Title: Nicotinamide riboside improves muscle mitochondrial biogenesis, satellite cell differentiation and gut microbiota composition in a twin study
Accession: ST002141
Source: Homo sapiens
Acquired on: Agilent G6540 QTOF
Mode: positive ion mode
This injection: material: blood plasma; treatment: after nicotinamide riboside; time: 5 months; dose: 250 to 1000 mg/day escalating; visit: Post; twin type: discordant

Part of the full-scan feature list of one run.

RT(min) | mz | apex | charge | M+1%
1.91 | 354.339 | 5.1e2 | - | -
1.92 | 476.274 | 9.7e2 | - | -
1.92 | 428.340 | 8.2e2 | - | -
1.92 | 381.342 | 6.9e2 | - | -
1.92 | 312.155 | 6.6e2 | - | -
1.92 | 304.212 | 6.4e2 | - | -
1.92 | 454.374 | 4.7e2 | - | -
1.92 | 710.201 | 4.4e2 | - | -
1.93 | 626.301 | 1.7e3 | 1 | 29
1.93 | 244.191 | 1.3e3 | - | -
1.93 | 476.279 | 1.2e3 | - | -
1.93 | 239.150 | 8.3e2 | - | -
1.93 | 160.133 | 6.7e2 | - | -
1.93 | 139.050 | 6.4e2 | - | -
1.93 | 536.334 | 5.0e2 | - | -
1.94 | 299.139 | 7.6e2 | - | -
1.94 | 385.350 | 5.4e2 | - | -
1.94 | 195.184 | 4.9e2 | - | -
1.94 | 708.497 | 4.6e2 | - | -
1.95 | 551.210 | 6.5e2 | - | -
1.95 | 175.079 | 6.5e2 | - | -
1.95 | 530.318 | 6.3e2 | - | -
1.95 | 510.359 | 4.1e2 | - | -
1.97 | 192.105 | 2.0e3 | 1 | 15
1.97 | 112.039 | 1.9e3 | - | -
1.97 | 664.457 | 1.1e3 | - | -
1.97 | 226.182 | 7.2e2 | - | -
1.97 | 266.109 | 4.1e2 | - | -
1.98 | 564.247 | 1.8e3 | 1 | 51
1.98 | 570.255 | 1.1e3 | - | -
1.99 | 1073.559 | 1.1e3 | 1 | 63
1.99 | 199.130 | 9.1e2 | - | -
1.99 | 364.142 | 5.3e2 | - | -
1.99 | 615.179 | 5.0e2 | - | -
1.99 | 452.274 | 4.3e2 | - | -
1.99 | 251.183 | 3.9e2 | - | -
1.99 | 528.436 | 3.9e2 | - | -
1.99 | 586.228 | 3.9e2 | - | -
2.00 | 256.118 | 7.8e2 | - | -
2.00 | 243.208 | 6.3e2 | - | -
2.00 | 625.210 | 6.1e2 | - | -
2.00 | 601.218 | 4.8e2 | - | -
2.00 | 385.274 | 4.2e2 | - | -
2.01 | 1027.576 | 2.1e3 | 1 | 66
2.01 | 548.333 | 1.4e3 | - | -
2.01 | 540.250 | 9.1e2 | 1 | 42
2.01 | 1049.560 | 8.3e2 | 1 | 51
2.01 | 174.124 | 6.6e2 | - | -
2.01 | 111.091 | 5.3e2 | - | -
2.01 | 498.342 | 4.9e2 | - | -
2.01 | 783.564 | 4.3e2 | - | -
2.01 | 251.154 | 4.2e2 | - | -
2.02 | 1003.578 | 1.7e3 | 1 | 44
2.02 | 546.255 | 8.4e2 | - | -
2.02 | 1025.558 | 7.3e2 | - | -
2.02 | 242.222 | 6.4e2 | - | -
2.02 | 206.190 | 6.4e2 | - | -
2.02 | 658.355 | 5.6e2 | - | -
2.02 | 688.519 | 4.5e2 | - | -
2.02 | 386.122 | 4.4e2 | - | -
2.02 | 680.339 | 4.1e2 | - | -
2.03 | 527.435 | 1.2e3 | - | -
2.03 | 557.444 | 7.0e2 | - | -
2.03 | 234.096 | 4.8e2 | - | -
2.04 | 227.173 | 1.5e3 | - | -
2.04 | 601.266 | 1.3e3 | 1 | 47
2.04 | 198.158 | 4.6e2 | - | -
2.04 | 408.179 | 4.5e2 | - | -
2.05 | 203.064 | 6.9e2 | - | -
2.05 | 372.272 | 4.8e2 | - | -
2.05 | 155.117 | 4.1e2 | - | -
2.06 | 1005.587 | 7.2e2 | 1 | 44
2.06 | 440.378 | 5.7e2 | - | -
2.06 | 131.162 | 5.6e2 | - | -
2.06 | 364.309 | 5.4e2 | - | -
2.06 | 365.346 | 4.5e2 | - | -
2.06 | 454.369 | 4.3e2 | - | -
2.07 | 983.608 | 9.9e2 | - | -
2.07 | 288.182 | 4.2e2 | - | -
2.07 | 141.102 | 3.8e2 | - | -
2.08 | 522.259 | 2.3e3 | 1 | 33
2.08 | 961.621 | 7.0e2 | 1 | 48
2.08 | 615.480 | 6.6e2 | - | -
2.08 | 213.196 | 5.5e2 | - | -
2.08 | 288.177 | 4.5e2 | - | -
2.08 | 356.076 | 4.4e2 | - | -
2.08 | 180.101 | 4.2e2 | - | -
2.09 | 248.092 | 2.2e3 | - | -
2.09 | 134.117 | 1.3e3 | - | -
2.09 | 378.178 | 1.3e3 | 1 | 35
2.09 | 981.594 | 8.8e2 | - | -
2.09 | 979.576 | 7.2e2 | 1 | 57
2.09 | 195.148 | 6.2e2 | - | -
2.09 | 1001.561 | 5.1e2 | 1 | 71
2.09 | 323.171 | 4.2e2 | - | -
2.09 | 579.223 | 4.2e2 | - | -
2.10 | 112.050 | 1.6e3 | - | -
2.10 | 247.108 | 1.3e3 | - | -
2.10 | 959.610 | 1.2e3 | 1 | 39
2.10 | 301.139 | 9.6e2 | - | -
